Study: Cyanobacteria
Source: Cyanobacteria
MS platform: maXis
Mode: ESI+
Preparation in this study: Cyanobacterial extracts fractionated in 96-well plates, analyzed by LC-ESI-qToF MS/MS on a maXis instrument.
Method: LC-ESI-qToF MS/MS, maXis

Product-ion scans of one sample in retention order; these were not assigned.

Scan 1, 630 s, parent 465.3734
TALL (> 20 %): [465.3718]
MEDIUM (5–20 %): [463.2862, 463.3526, 463.7770]
SHORT (≤ 5 %): [156.9985, 158.9597, 226.9503, 242.3003, 252.2552, 252.8752, 265.9592, 293.1683, 294.7516, 331.9636, 362.9363, 363.3383, 384.1831, 385.3035, 386.1869, 401.3237, 420.3182, 428.2301, 428.7245, 430.2836, 434.2518, 448.2988, 460.1669, 462.7834]

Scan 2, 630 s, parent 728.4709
TALL (> 20 %): [252.8694, 331.2210, 524.8173, 660.4772, 661.4875, 724.5535, 728.4657]
MEDIUM (5–20 %): [130.1200, 158.9672, 226.9468, 229.1500, 250.8821, 277.2516, 300.2681, 306.9018, 332.2400, 349.1956, 374.2256, 386.2338, 398.3033, 454.8245, 525.0067, 592.8152, 642.4822, 666.9268, 675.5482, 690.3242, 725.5037]

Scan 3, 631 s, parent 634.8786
TALL (> 20 %): [90.9770, 158.9644, 216.9671, 221.1144, 226.9499, 243.1272, 289.1170, 298.9246, 362.9278, 430.9151, 436.2282, 437.8009, 441.2850, 441.3268, 491.2959, 499.9358, 570.3246, 570.8665]
MEDIUM (5–20 %): [261.1386, 278.2068, 362.2580, 399.2770, 465.2357, 498.9042, 553.3188, 591.3857, 598.3952, 632.2743]

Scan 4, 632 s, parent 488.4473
TALL (> 20 %): [485.2975, 488.4445]
MEDIUM (5–20 %): [90.9770, 143.0893, 158.9622, 195.1731, 226.9501, 247.0635, 279.2336, 352.8163, 353.8040, 355.2964, 359.2643, 361.6902, 374.2771, 396.9383, 425.3725, 426.3824, 427.3823, 443.3843, 473.3933, 481.2635, 485.2186, 485.7922, 486.2659, 486.2949, 486.4973, 486.7967]

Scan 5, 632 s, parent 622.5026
TALL (> 20 %): [622.5039]
MEDIUM (5–20 %): [129.9816, 195.1147, 216.9233, 216.9614, 226.9551, 262.2495, 281.9273, 284.8118, 329.2425, 340.3564, 348.1700, 355.0929, 366.3646, 379.1852, 420.8803, 422.8725, 450.4042, 451.1479, 464.2448, 492.5410, 496.5509, 499.2643, 566.3915, 604.5872, 618.5625, 619.4353, 620.9028]

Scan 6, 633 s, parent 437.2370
TALL (> 20 %): [437.2368]
MEDIUM (5–20 %): [135.0119, 184.8907, 224.0268, 254.8862, 264.2024, 268.7965, 301.1768, 307.0790, 315.1629, 320.8604, 321.8624, 327.1325, 345.1973, 355.2084, 369.0887, 371.1666, 392.1501, 405.2518, 406.2117, 435.2479]

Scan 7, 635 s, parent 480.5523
TALL (> 20 %): [441.2951, 480.5509]
MEDIUM (5–20 %): [256.3030, 257.2945, 320.9559, 329.0790, 343.1295, 442.3046]
SHORT (≤ 5 %): [111.0886, 165.1638, 170.9898, 242.2804, 242.9197, 264.2572, 285.2444, 314.9796, 357.9027, 371.1791, 398.7115, 419.2285, 451.8528, 477.4928, 478.2929]

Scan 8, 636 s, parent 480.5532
TALL (> 20 %): [441.2970, 480.5496]
MEDIUM (5–20 %): [106.0458, 225.1156, 242.2816, 271.3217, 292.9228, 351.1618, 442.3073, 478.5380]
SHORT (≤ 5 %): [184.8936, 213.0274, 226.9513, 227.1447, 257.0986, 276.1886, 311.2472, 344.1409, 345.2310, 349.1544, 436.2695, 439.2927, 440.7497, 443.3032, 477.2241, 477.3011, 478.3152]

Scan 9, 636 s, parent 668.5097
TALL (> 20 %): [668.5066]
MEDIUM (5–20 %): [144.0621, 145.0983, 158.9646, 193.1207, 226.9496, 227.8922, 253.1757, 272.0795, 311.2858, 352.8384, 362.9243, 401.2836, 411.1753, 425.1424, 430.9179, 441.2847, 442.2887, 463.5327, 487.2763, 495.4156, 636.4745, 636.8763, 653.4800, 664.4103, 664.4616, 664.9234, 666.6540]

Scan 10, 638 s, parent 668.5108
TALL (> 20 %): [668.5091]
MEDIUM (5–20 %): [53.9321, 136.0455, 147.1168, 158.9637, 239.0922, 240.1982, 278.2433, 301.2207, 311.2965, 321.8665, 333.9682, 345.2497, 363.9418, 367.2433, 430.8917, 430.9196, 441.2808, 467.3199, 476.3552, 498.9024, 525.4171, 533.5091, 627.5489, 664.5800, 664.9135, 665.4284, 665.9403]

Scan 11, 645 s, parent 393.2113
TALL (> 20 %): [393.2080]
MEDIUM (5–20 %): [150.9750, 158.9611, 190.9722, 195.1199, 254.9680, 258.9655, 259.1674, 265.9635, 326.8809, 338.2113, 346.7895, 362.6858, 390.3159, 391.1106, 391.1655]

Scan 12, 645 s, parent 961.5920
TALL (> 20 %): [226.9502, 961.5855]
MEDIUM (5–20 %): [174.0248, 184.0717, 201.9509, 203.0101, 270.9873, 308.8885, 362.9208, 403.0316, 442.3137, 456.8381, 472.8948, 498.9034, 508.5607, 553.0468, 579.7593, 580.7517, 623.2382, 659.3504, 702.8830, 705.3370, 727.3107, 754.5372, 767.3455, 895.4688, 924.9920, 959.5878]

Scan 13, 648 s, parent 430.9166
TALL (> 20 %): [158.9638, 226.9517]
MEDIUM (5–20 %): [227.9529, 320.8752, 415.2462, 428.3091, 429.2506, 429.2793, 429.3148]
SHORT (≤ 5 %): [129.9790, 149.0273, 149.1342, 159.9646, 197.9825, 210.0889, 214.1178, 216.9139, 227.0245, 227.8168, 252.8813, 286.1899, 293.1814, 294.9340, 329.1550, 362.9259, 386.9688, 428.2230, 429.3613]

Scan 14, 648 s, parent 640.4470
TALL (> 20 %): [640.4424]
MEDIUM (5–20 %): [97.0999, 122.1037, 173.1515, 185.1370, 197.9741, 203.0439, 215.9916, 226.9548, 227.1264, 255.2348, 265.9630, 289.1672, 301.1752, 301.2201, 401.9346, 450.2342, 530.3271, 562.6780, 570.3255, 594.5153, 637.4149, 637.9596, 638.6364]
SHORT (≤ 5 %): [354.3536, 362.1020, 504.9254, 638.2021]

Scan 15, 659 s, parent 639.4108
TALL (> 20 %): [636.4214, 637.4290, 639.4061]
MEDIUM (5–20 %): [150.9066, 175.0951, 210.2219, 226.9485, 227.9553, 283.2600, 294.9427, 309.1685, 311.3068, 335.1511, 371.1682, 378.1988, 430.9130, 439.2217, 463.7426, 485.7968, 531.9973, 558.4894, 569.3215, 598.2973, 602.4229, 635.6362, 637.4840, 637.7755, 637.8961]

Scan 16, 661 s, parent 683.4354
TALL (> 20 %): [680.4431, 683.4348]
MEDIUM (5–20 %): [158.9695, 167.1420, 168.9506, 185.0099, 220.7977, 226.9497, 228.1326, 263.1233, 281.2456, 283.2576, 287.1067, 287.1506, 326.1185, 343.2221, 343.7865, 381.0800, 431.2622, 460.4099, 476.4156, 521.4553, 522.5648, 543.5029, 549.4908, 619.3935, 651.1542, 674.9683]

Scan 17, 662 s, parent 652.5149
TALL (> 20 %): [652.5093]
MEDIUM (5–20 %): [118.9683, 156.0347, 158.9629, 176.0232, 196.1331, 209.1123, 226.2457, 226.9587, 227.9522, 237.1387, 285.2986, 294.9290, 355.2836, 372.1771, 385.1936, 427.2334, 430.9108, 445.2904, 447.9074, 515.4100, 570.4760, 582.3834, 582.4794, 620.9198, 649.4489, 650.4533, 650.5447]

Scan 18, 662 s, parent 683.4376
TALL (> 20 %): [683.4304]
MEDIUM (5–20 %): [158.9645, 160.9682, 226.9534, 263.0844, 266.1406, 272.1319, 305.1640, 326.3413, 328.2351, 335.2894, 367.1910, 413.2966, 443.3187, 456.8295, 474.4165, 503.2871, 508.5291, 546.8672, 551.3397, 583.5270, 614.3632, 652.3989, 666.3864, 678.3902, 679.4711, 680.4545, 681.4290]

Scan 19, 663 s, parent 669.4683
TALL (> 20 %): [226.9495, 667.4031, 669.4680]
MEDIUM (5–20 %): [122.0971, 135.0373, 145.0981, 158.9646, 248.1809, 265.9649, 276.2312, 295.1303, 311.3021, 362.9255, 365.1456, 367.3700, 388.8855, 430.9175, 432.3866, 443.3895, 508.7037, 623.3616, 648.1452, 666.4287, 666.4706, 666.6581, 666.7198, 667.4683, 667.5531]

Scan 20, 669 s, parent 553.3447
TALL (> 20 %): [497.2762, 498.2811]
MEDIUM (5–20 %): [441.2157, 551.3514]
SHORT (≤ 5 %): [151.0186, 173.7961, 199.0983, 256.0172, 282.3139, 327.7982, 362.9275, 420.2800, 442.2210, 443.2221, 444.2274, 450.2968, 465.2426, 483.2808, 485.2473, 492.5540, 498.1645, 499.2929, 521.3766, 538.3106, 550.6287, 551.6287, 551.8262, 553.3443]

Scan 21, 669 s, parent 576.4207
TALL (> 20 %): [251.0443, 307.1099, 308.1112, 363.1703, 364.1754, 419.2393, 475.2982, 476.2930, 520.3510, 521.3549]
MEDIUM (5–20 %): [142.9377, 189.0841, 236.9880, 252.8837, 315.0323, 365.1762, 371.1595, 420.2307, 453.9998, 477.3136, 507.3303, 520.6907, 522.3527, 536.5704, 539.2967, 573.3328, 573.3940, 574.4072]

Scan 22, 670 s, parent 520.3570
TALL (> 20 %): [141.0392, 151.1483, 181.1559, 184.8903, 247.1971, 250.8906, 252.8685, 270.0210, 270.3252, 307.1169, 333.0802, 358.2412, 388.8614, 419.2280, 439.1830, 442.3125, 451.2180, 464.5174, 485.2867, 494.2764, 495.0156, 503.5316, 517.2097, 517.3614, 518.4949, 518.5312, 518.5657, 520.3592]

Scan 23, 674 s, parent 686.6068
TALL (> 20 %): [683.4362, 684.4319, 686.6045]
MEDIUM (5–20 %): [209.0543, 265.9518, 269.2041, 290.1458, 294.9352, 340.1752, 359.7610, 391.2396, 404.3062, 418.9878, 429.0982, 433.2929, 467.5336, 472.8813, 499.2935, 515.7434, 573.3760, 618.3721, 619.2732, 620.5212, 634.8973, 667.7678, 675.9599, 684.2643, 684.6169]

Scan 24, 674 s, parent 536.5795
TALL (> 20 %): [142.9365, 536.5760]
MEDIUM (5–20 %): [265.9585, 272.8114, 282.3207, 283.2846, 287.1060, 316.8082, 319.7969, 320.8665, 340.3462, 369.1799, 401.9368, 404.4103, 430.9058, 439.1998, 441.2919, 453.7835, 454.7890, 458.9324, 470.3402, 471.3282, 493.5535, 507.8147, 533.2362, 533.3577, 533.8660, 534.4013]

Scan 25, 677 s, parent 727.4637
TALL (> 20 %): [727.4596]
MEDIUM (5–20 %): [184.8849, 193.0754, 217.1540, 226.9426, 236.1462, 247.0907, 252.8711, 312.1704, 320.8648, 321.8976, 386.8703, 415.2481, 489.3647, 513.2558, 552.2032, 561.3582, 562.4080, 592.8074, 627.4420, 649.1226, 658.3757, 659.9169, 685.4189, 687.4371, 724.5587, 725.2668, 725.6619]

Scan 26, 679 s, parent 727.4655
TALL (> 20 %): [727.4620]
MEDIUM (5–20 %): [158.9673, 195.0647, 252.8828, 253.1191, 264.2645, 296.1167, 301.7047, 307.1530, 320.8626, 335.2573, 409.2974, 460.4319, 462.8565, 485.4028, 537.2303, 594.9197, 620.6384, 643.4434, 658.0958, 659.3901, 661.1525, 661.4410, 685.4349, 686.4395, 724.5455, 724.6323, 725.3701]

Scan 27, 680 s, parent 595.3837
TALL (> 20 %): [526.2921, 595.3817]
MEDIUM (5–20 %): [152.0556, 165.0084, 184.8884, 186.8910, 226.9492, 239.0216, 243.1191, 252.8766, 254.2794, 258.2779, 270.3232, 282.3386, 283.2715, 353.3924, 369.2159, 383.0958, 464.9828, 525.2929, 538.5783, 556.3008, 575.3266, 592.3625, 592.6550, 593.2365, 593.3095, 593.5516]

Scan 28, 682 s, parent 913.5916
TALL (> 20 %): [913.5884]
MEDIUM (5–20 %): [401.2990, 494.5595, 657.3459, 659.3562, 660.3651, 751.5342, 911.6731]
SHORT (≤ 5 %): [226.9533, 265.9619, 342.8863, 363.3338, 372.9874, 379.1588, 385.1933, 465.4622, 466.5148, 480.5486, 569.3020, 633.3293, 658.3513, 744.2882, 773.5151, 779.5715, 783.4236, 870.6229, 910.5688, 910.7589]

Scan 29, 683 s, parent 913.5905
TALL (> 20 %): [913.5850]
MEDIUM (5–20 %): [494.5655, 657.3409, 659.3591]
SHORT (≤ 5 %): [135.1184, 226.9466, 232.9030, 438.4979, 439.5105, 495.5654, 496.5649, 497.3022, 551.5175, 591.2578, 631.3303, 649.4693, 658.3419, 660.3631, 685.3801, 733.3562, 751.5350, 752.5311, 753.5252, 783.4255, 909.6323, 911.4576, 911.6956, 911.8234]

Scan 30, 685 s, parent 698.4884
TALL (> 20 %): [698.4883]
MEDIUM (5–20 %): [158.9612, 217.1052, 226.9525, 259.1328, 282.1982, 295.0356, 301.1796, 302.2202, 323.2574, 356.2004, 424.1917, 426.1245, 430.9102, 475.3269, 475.4137, 530.8423, 634.8765, 651.5478, 653.5650, 653.6261, 659.8792, 669.4639, 695.4992, 695.5477, 696.4931, 696.6326, 696.9189]

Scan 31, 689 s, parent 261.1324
TALL (> 20 %): [261.1319]
SHORT (≤ 5 %): [99.8771, 121.0288, 137.1458, 174.0960, 175.2218, 178.9694, 215.0222, 219.1332, 258.0892, 258.2811, 259.0869, 259.1169, 259.2191]

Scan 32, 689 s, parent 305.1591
TALL (> 20 %): [305.1581]
MEDIUM (5–20 %): [303.1117]
SHORT (≤ 5 %): [224.1823, 229.8708, 288.1637, 292.0179, 303.2048]

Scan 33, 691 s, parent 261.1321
TALL (> 20 %): [261.1305]
MEDIUM (5–20 %): [259.1133]
SHORT (≤ 5 %): [141.1316, 215.0508, 259.0802, 259.1542]

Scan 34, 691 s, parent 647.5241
TALL (> 20 %): [235.1285, 236.1345, 645.4478]
MEDIUM (5–20 %): [123.0358, 142.9344, 179.1074, 207.1654, 226.9556, 247.1286, 288.2406, 292.2960, 307.1767, 319.2180, 320.2299, 321.2391, 322.1445, 409.2520, 430.9008, 442.8743, 477.3713, 507.3731, 515.2696, 559.3858, 574.3038, 601.5072, 639.9782, 644.6641, 645.3661]

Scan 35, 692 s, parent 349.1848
TALL (> 20 %): [349.1841]
MEDIUM (5–20 %): [129.9790, 165.9476, 347.1655, 347.2148, 347.2501]
SHORT (≤ 5 %): [187.0538, 278.8906, 279.1898, 309.1297, 326.6756, 347.1291]

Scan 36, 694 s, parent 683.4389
TALL (> 20 %): [683.4359]
MEDIUM (5–20 %): [158.9681, 173.9831, 175.9575, 190.0661, 214.1591, 218.9329, 320.1622, 326.1836, 327.2340, 362.9403, 378.3386, 415.1848, 423.2614, 427.3576, 439.1847, 447.8987, 479.3574, 503.3416, 520.5762, 609.4292, 613.3559, 622.4492, 634.4784, 645.3783, 669.3501, 681.4116, 681.7181]

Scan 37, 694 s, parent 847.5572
TALL (> 20 %): [779.5680, 780.5717, 844.1011, 845.5374]
MEDIUM (5–20 %): [132.9045, 158.9651, 226.9501, 238.7385, 260.2357, 430.9152, 497.3168, 523.3161, 544.4413, 559.4642, 585.5249, 623.5173, 640.4581, 641.3902, 732.3926, 744.5805, 781.4258, 781.5784, 782.5684, 843.4572, 843.5647, 843.6306, 844.5947, 845.5933]

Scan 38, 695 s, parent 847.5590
TALL (> 20 %): [226.9508, 497.3105, 779.5594, 780.5722, 781.5974, 783.4306]
MEDIUM (5–20 %): [126.0855, 200.9536, 239.2364, 243.9353, 269.1163, 311.2468, 388.1795, 401.9532, 437.9750, 439.5258, 448.4160, 473.7170, 496.5408, 523.3196, 609.4033, 686.6048, 743.5718, 781.5582, 801.6025, 844.5027, 845.0745, 845.5356]

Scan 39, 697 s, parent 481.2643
TALL (> 20 %): [481.2603]
MEDIUM (5–20 %): [226.9484, 441.3001, 478.2881, 479.2560]
SHORT (≤ 5 %): [127.1499, 141.1246, 149.0287, 222.9379, 243.9447, 248.1404, 256.2535, 256.3108, 269.8680, 307.1908, 315.1743, 362.9245, 411.2275, 417.8203, 420.8900, 435.3967, 442.3063, 450.2388, 479.2913, 479.3294]

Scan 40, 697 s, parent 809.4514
TALL (> 20 %): [809.4438]
MEDIUM (5–20 %): [146.1093, 150.1252, 165.0873, 184.8854, 226.9457, 231.0910, 247.1664, 251.2034, 252.8780, 270.9938, 282.3079, 473.2236, 498.9033, 537.2386, 540.3754, 540.8566, 543.3218, 555.2224, 581.2281, 583.2548, 603.6102, 607.4548, 642.4885, 677.4615, 745.4023, 805.5410, 807.5329]

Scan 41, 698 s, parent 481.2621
TALL (> 20 %): [481.2617]
MEDIUM (5–20 %): [183.1062, 209.0418, 441.2973, 479.2614]
SHORT (≤ 5 %): [123.1131, 146.0947, 205.0910, 217.0840, 226.2575, 226.9463, 276.1552, 283.1845, 289.1909, 294.1636, 326.8086, 339.9224, 379.1356, 435.2345, 435.3756, 441.0124, 441.7902, 461.2297, 463.5107, 479.1646, 479.2303, 479.3311, 479.3588]

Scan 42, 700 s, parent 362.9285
TALL (> 20 %): [158.9628, 226.9512]
MEDIUM (5–20 %): [116.0620, 129.9834, 149.0198, 151.0969, 159.0118, 159.9820, 227.9586, 265.1215, 273.8280, 277.1843, 296.8591, 301.2024, 305.1633, 305.2433, 309.1606, 323.2058, 358.8970, 359.9912, 360.1272, 360.1714, 360.2340, 361.1006, 361.1484, 361.1873, 361.2335, 361.3046]

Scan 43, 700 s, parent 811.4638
TALL (> 20 %): [555.2219, 809.4460, 811.4580]
MEDIUM (5–20 %): [111.1220, 130.9905, 179.1098, 226.9456, 261.8328, 291.1935, 301.0573, 301.2024, 306.9007, 329.0282, 383.1214, 496.3139, 535.2510, 537.9224, 557.4127, 560.4416, 581.2330, 582.2413, 583.2482, 584.2526, 655.8128, 758.5150, 808.8017, 809.5701, 809.6605]

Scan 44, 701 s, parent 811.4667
TALL (> 20 %): [581.2405, 809.4322, 811.4623]
MEDIUM (5–20 %): [146.1150, 226.9444, 265.9630, 273.1721, 289.0011, 323.1057, 329.0196, 331.0531, 469.9259, 501.0652, 535.2625, 536.2631, 537.9142, 553.2095, 555.2192, 556.2286, 579.1497, 583.2498, 584.2418, 670.6048, 712.4909, 789.6107, 809.5416, 809.5865, 809.6751]

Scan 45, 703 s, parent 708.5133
TALL (> 20 %): [439.2093, 495.2635, 551.3267, 607.3945, 663.4459, 664.4599, 665.4579, 708.5078]
MEDIUM (5–20 %): [154.9053, 188.0975, 213.0153, 226.9481, 250.2638, 265.9575, 379.1856, 440.2038, 446.3570, 496.2712, 500.8960, 552.3355, 553.3223, 553.3840, 572.5399, 608.3809, 637.3999, 642.4307, 645.4554, 705.4691]

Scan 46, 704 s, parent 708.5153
TALL (> 20 %): [439.1995, 495.2646, 496.2694, 551.3272, 663.4526, 664.4574, 708.5084]
MEDIUM (5–20 %): [440.2035, 497.2707, 498.2788, 552.3291, 607.3924, 608.3931, 665.4575, 706.5353]
SHORT (≤ 5 %): [147.1212, 173.0780, 327.0712, 383.1347, 441.2043, 553.3248, 609.3914, 642.4130, 643.1207, 644.4281, 666.4678, 705.5160, 706.4759]

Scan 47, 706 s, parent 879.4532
TALL (> 20 %): [217.1044]
MEDIUM (5–20 %): [218.1086, 811.4589, 812.4631, 879.4477]
SHORT (≤ 5 %): [213.1374, 214.1418, 215.1239, 216.1304, 219.1101, 321.2769, 362.9265, 555.2055, 583.2485, 685.4403, 813.4606, 877.4363]

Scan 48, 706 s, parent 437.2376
TALL (> 20 %): [437.2346]
MEDIUM (5–20 %): [184.2146, 184.8878, 214.2575, 265.9682, 325.1375, 371.1630, 401.2629, 434.2870, 435.2605]

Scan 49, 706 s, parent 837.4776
TALL (> 20 %): [173.0784, 837.4754]
MEDIUM (5–20 %): [176.1485, 226.9507, 291.1985, 362.9254, 566.8946, 581.2341, 583.2493, 642.4120, 702.8634, 771.4903, 835.4568]
SHORT (≤ 5 %): [73.0399, 157.9271, 158.1298, 171.0652, 174.0816, 175.1249, 176.1247, 178.1594, 227.9489, 270.9804, 313.2724, 320.8703, 396.9054, 584.2484, 706.8819]

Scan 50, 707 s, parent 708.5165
TALL (> 20 %): [495.2659, 551.3278, 663.4553, 664.4572, 708.5133]
MEDIUM (5–20 %): [439.2031, 496.2704, 552.3315, 607.3897, 665.4596]
SHORT (≤ 5 %): [383.1402, 440.2055, 497.2700, 553.3326, 608.3947, 609.3990]

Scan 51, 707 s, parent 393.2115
TALL (> 20 %): [158.9624, 393.2082]
MEDIUM (5–20 %): [172.9448, 189.0572, 226.9537, 249.8489, 256.9613, 282.8131, 390.1833, 391.2053]
